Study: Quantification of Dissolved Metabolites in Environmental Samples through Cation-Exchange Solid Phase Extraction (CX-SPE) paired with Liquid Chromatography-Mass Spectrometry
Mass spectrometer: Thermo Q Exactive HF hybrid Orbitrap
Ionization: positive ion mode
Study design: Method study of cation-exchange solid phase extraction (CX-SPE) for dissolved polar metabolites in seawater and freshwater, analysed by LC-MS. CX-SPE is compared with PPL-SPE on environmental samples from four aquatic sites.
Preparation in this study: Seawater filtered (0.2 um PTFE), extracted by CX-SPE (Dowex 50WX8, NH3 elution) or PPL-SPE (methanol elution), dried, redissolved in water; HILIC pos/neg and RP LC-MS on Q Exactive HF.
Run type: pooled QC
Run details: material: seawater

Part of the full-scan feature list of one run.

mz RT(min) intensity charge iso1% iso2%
336.862 12.10 1.9e4 - - -
279.903 12.10 1.8e4 - - -
374.029 12.10 1.7e4 - - -
151.051 12.10 1.6e4 - - -
200.969 12.10 1.4e4 - - -
100.040 12.10 1.4e4 - - -
278.904 12.11 1.0e5 - - -
322.868 12.11 2.5e4 - - -
198.085 12.13 9.1e4 - - -
276.896 12.13 2.1e4 - - -
158.118 12.13 1.6e4 - - -
184.920 12.13 1.5e4 - - -
218.937 12.15 8.2e4 - - -
300.886 12.15 6.6e4 - - -
318.901 12.15 1.9e4 - - -
178.009 12.16 2.7e4 - - -
140.959 12.18 7.4e4 - - -
202.181 12.18 1.5e4 - - -
214.181 12.18 1.5e4 - - -
412.391 12.21 5.3e4 - - -
166.098 12.23 1.2e5 - - -
226.123 12.23 1.1e5 - - -
143.118 12.23 1.1e5 - - -
152.082 12.23 9.7e4 - - -
157.098 12.23 9.2e4 - - -
170.129 12.23 8.9e4 - - -
190.109 12.23 7.9e4 - - -
148.087 12.23 7.8e4 - - -
182.129 12.23 7.1e4 - - -
144.077 12.23 6.9e4 - - -
323.057 12.23 6.6e4 - - -
177.114 12.23 6.3e4 - - -
123.056 12.23 5.9e4 - - -
141.066 12.23 5.8e4 - - -
197.140 12.23 5.8e4 - - -
169.098 12.23 5.8e4 - - -
161.129 12.23 5.6e4 - - -
153.077 12.23 5.2e4 - - -
88.051 12.23 4.9e4 - - -
185.140 12.23 4.8e4 - - -
